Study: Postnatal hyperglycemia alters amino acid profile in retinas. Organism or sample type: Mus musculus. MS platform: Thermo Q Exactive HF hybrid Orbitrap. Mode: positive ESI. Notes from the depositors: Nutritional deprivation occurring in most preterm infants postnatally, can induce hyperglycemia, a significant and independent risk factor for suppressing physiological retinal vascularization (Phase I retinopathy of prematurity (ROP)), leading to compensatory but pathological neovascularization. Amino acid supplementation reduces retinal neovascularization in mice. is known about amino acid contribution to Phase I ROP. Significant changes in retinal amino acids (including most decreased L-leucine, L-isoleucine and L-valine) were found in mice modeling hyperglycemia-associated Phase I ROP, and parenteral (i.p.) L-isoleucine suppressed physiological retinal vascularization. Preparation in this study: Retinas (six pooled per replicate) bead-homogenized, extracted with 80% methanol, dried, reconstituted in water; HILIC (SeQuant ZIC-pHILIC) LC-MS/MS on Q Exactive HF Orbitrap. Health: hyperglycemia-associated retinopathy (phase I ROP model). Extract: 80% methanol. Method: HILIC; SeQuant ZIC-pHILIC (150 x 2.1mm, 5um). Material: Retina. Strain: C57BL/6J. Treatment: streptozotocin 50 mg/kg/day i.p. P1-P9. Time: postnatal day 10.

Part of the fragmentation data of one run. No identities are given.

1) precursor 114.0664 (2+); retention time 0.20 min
strong (>30%): 114.0665
medium (5-30%): 86.0719
weak (<5%): 50.1105 54.5463 61.5696 64.5355 69.0704 72.0449 73.5047 79.0549 80.0848 84.8496 85.9894 87.1902 88.3549 96.0816 96.1310 104.0824 117.0678

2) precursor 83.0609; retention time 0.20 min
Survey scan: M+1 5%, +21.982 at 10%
strong (>30%): 83.0611
medium (5-30%): 55.0550 69.8122

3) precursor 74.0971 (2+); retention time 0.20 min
strong (>30%): 74.0971
medium (5-30%): 57.0455
weak (<5%): 56.0503 57.0343 57.0706 84.3095

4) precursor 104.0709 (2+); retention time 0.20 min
strong (>30%): 69.0343 86.0607 87.0447
medium (5-30%): 58.0658 60.0816 104.0712
weak (<5%): 57.4994 67.3173 75.0429 76.6305 100.5327

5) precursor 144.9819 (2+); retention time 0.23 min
strong (>30%): 62.9298 121.9664
medium (5-30%): 144.9822
weak (<5%): 54.9648 59.2502 66.8426 76.0579 77.8092 88.3562

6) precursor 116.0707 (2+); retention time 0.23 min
strong (>30%): 70.0658
medium (5-30%): 116.0710
weak (<5%): 60.2223 77.4924 78.5787 80.5497 88.3556 107.0136

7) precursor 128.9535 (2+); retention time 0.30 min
strong (>30%): 128.9537
medium (5-30%): 53.2787 62.9825 66.0662 100.5274 110.9579 111.0552 115.4037 131.1131 132.4057

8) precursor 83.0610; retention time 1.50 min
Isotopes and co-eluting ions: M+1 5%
strong (>30%): 83.0609
medium (5-30%): 56.5468 67.4837 69.8430 72.1049 76.1051

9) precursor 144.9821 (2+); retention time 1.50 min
strong (>30%): 62.9298 121.9664
medium (5-30%): 144.9825
weak (<5%): 53.0776 57.6956 98.8728 100.5315 103.9563 122.7207

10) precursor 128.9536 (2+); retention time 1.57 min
strong (>30%): 62.9826 128.9537
medium (5-30%): 56.4514

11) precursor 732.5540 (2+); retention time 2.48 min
strong (>30%): 184.0733 732.5541
medium (5-30%): 60.0815 71.0736 86.0970 98.9847 125.0000
weak (<5%): 56.0502 104.1074

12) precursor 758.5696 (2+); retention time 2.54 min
strong (>30%): 184.0733 758.5697
medium (5-30%): 60.0815 71.0736 86.0970 98.9846 125.0000
weak (<5%): 56.0503 104.1074

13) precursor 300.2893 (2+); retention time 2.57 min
strong (>30%): 62.0608 300.2896
medium (5-30%): 57.0707 283.2635
weak (<5%): 55.0549 56.5482 67.0548 69.0704 71.0860 80.5865 81.0704 84.0814 85.1017 88.3573 95.0858 102.0913 123.1170 143.0939 157.0808 188.3295 193.1384 212.9311 216.1212 250.1550 279.2528 282.2798 303.3549 315.9037

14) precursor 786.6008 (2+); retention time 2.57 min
strong (>30%): 184.0733 786.6006
medium (5-30%): 60.0816 71.0737 86.0970 98.9847 125.0001
weak (<5%): 56.0500 104.1075 185.0761 700.2050

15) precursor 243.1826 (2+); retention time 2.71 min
strong (>30%): 102.0918 193.1384 243.1833 302.1962
medium (5-30%): 57.0707 58.0659 62.0609 67.0550 81.0705 84.0812 85.0656 95.0858 123.1171 173.1225 196.1716 202.1078 214.5910 214.6164 226.1848 345.2384 424.3079
weak (<5%): 52.0200 66.0795 66.6522 186.9346 461.6434

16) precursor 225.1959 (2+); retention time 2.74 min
strong (>30%): 225.1960
medium (5-30%): 55.0550 61.0404 83.0860 100.1125 213.4446
weak (<5%): 57.0707 73.3377 143.1174 186.9340

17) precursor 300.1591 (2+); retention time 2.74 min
strong (>30%): 62.0608 88.0763 213.0910 300.1599
medium (5-30%): 57.0707 91.0548 119.0495 213.4319 283.2631
weak (<5%): 55.0549 65.0392 67.0549 70.0657 71.0863 81.0704 83.0861 85.1017 95.0860 107.0496 109.1017 137.0597 142.0777 152.0624 157.0658 165.0699 170.0726 193.1387 282.2796

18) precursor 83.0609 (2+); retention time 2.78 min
strong (>30%): 55.0550 83.0609
medium (5-30%): 56.5481 58.4723 73.1617 79.6637 92.5605

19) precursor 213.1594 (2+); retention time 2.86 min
strong (>30%): 88.0763 213.1596
medium (5-30%): 55.0550 70.0658 131.0816
weak (<5%): 70.0296 83.0861 114.0553 214.9276

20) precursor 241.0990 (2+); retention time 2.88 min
strong (>30%): 127.0125 128.0158 210.0575 223.0891 241.0996
medium (5-30%): 182.0627
weak (<5%): 55.0550 67.0549 68.0583 90.0424 100.1126 116.0565 117.0659 128.0623 129.0652 130.0731 144.0107 154.0232 154.0727 155.0270 155.0808 165.0275 166.0314 168.0104 181.0592 192.0468 209.0545 215.6810

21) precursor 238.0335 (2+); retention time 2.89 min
strong (>30%): 125.0154 179.0621 207.0570 220.0886
medium (5-30%): 128.0622 152.0261 163.0309
weak (<5%): 67.0549 89.0392 115.0545 116.0623 129.0699 130.0778 141.0101 145.0643 151.0311 152.0625 153.0697 154.0776 155.0603 165.0102 189.0465 214.7321

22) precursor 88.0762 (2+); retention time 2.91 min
strong (>30%): 70.0658 88.0763
medium (5-30%): 72.9987
weak (<5%): 53.5128 56.0501 60.7232

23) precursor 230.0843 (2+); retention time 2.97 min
strong (>30%): 88.0763 121.0888 230.0845
medium (5-30%): 86.0065 89.0795 106.0656 120.0811 130.0322 131.0360 134.0963 148.1119
weak (<5%): 55.0550 56.0584 59.9909 70.0658 71.0692 79.0549 83.0863 84.0895 87.0099 91.0547 105.0702 118.0653 132.0809 133.0886 142.0687 143.0710 214.9441

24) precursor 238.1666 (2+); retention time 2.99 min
strong (>30%): 125.0154 207.0571 220.0888
medium (5-30%): 128.0623 152.0262 163.0310 179.0622
weak (<5%): 67.0549 89.0393 115.0546 116.0623 129.0701 130.0779 141.0104 149.0151 151.0311 152.0626 153.0700 154.0780 155.0604 165.0104 189.0468 214.6400

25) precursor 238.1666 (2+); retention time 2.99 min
strong (>30%): 125.0154 179.0622 207.0572 220.0888
medium (5-30%): 67.0550 128.0622 152.0264 163.0311
weak (<5%): 89.0393 115.0545 116.0625 129.0702 130.0781 141.0107 149.0158 151.0310 153.0699 154.0780 155.0604 165.0100 189.0467 215.2524

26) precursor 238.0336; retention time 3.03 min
strong (>30%): 125.0154 179.0621 207.0570 220.0886
medium (5-30%): 128.0622 152.0260 163.0308
weak (<5%): 67.0549 89.0391 115.0545 116.0624 129.0700 130.0777 141.0103 145.0649 149.0157 151.0311 152.0623 153.0697 154.0775 155.0603 165.0100 189.0465

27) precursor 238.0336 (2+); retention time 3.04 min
strong (>30%): 125.0153 207.0570 220.0886
medium (5-30%): 128.0621 152.0260 163.0307 179.0621
weak (<5%): 67.0550 89.0391 115.0545 116.0622 129.0700 130.0775 141.0102 144.0934 149.0155 151.0310 152.0624 153.0697 154.0776 155.0602 165.0099 189.0464 214.7471

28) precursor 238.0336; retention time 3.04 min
strong (>30%): 125.0154 179.0621 207.0570 220.0886
medium (5-30%): 128.0621 152.0262 163.0309
weak (<5%): 67.0550 89.0391 115.0545 116.0623 129.0699 130.0778 141.0103 149.0151 151.0309 153.0695 154.0775 155.0606 165.0101 189.0463

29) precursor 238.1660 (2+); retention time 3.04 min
strong (>30%): 125.0154 207.0570 220.0886
medium (5-30%): 128.0622 152.0261 163.0309 179.0622
weak (<5%): 67.0549 89.0394 115.0546 116.0622 129.0698 130.0778 141.0103 149.0153 151.0310 152.0618 153.0697 154.0777 155.0603 165.0099 189.0465 214.7255

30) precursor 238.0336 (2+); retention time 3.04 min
strong (>30%): 125.0154 179.0622 207.0571 220.0887
medium (5-30%): 128.0623 152.0261 163.0310
weak (<5%): 67.0550 89.0394 115.0547 116.0626 129.0702 130.0775 141.0103 149.0156 151.0314 152.0623 153.0697 154.0782 155.0607 157.0890 165.0103 189.0466 214.7144 214.7394
